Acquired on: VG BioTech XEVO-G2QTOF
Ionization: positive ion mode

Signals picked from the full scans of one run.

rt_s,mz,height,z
45,114.987,4.1e2,-
46,86.992,1.2e2,-
73,138.998,2.2e2,-
74,68.998,8.9e1,-
89,393.988,3.3e2,-
90,131.950,4.7e1,-
261,287.058,2.0e2,-
355,465.186,3.8e1,-
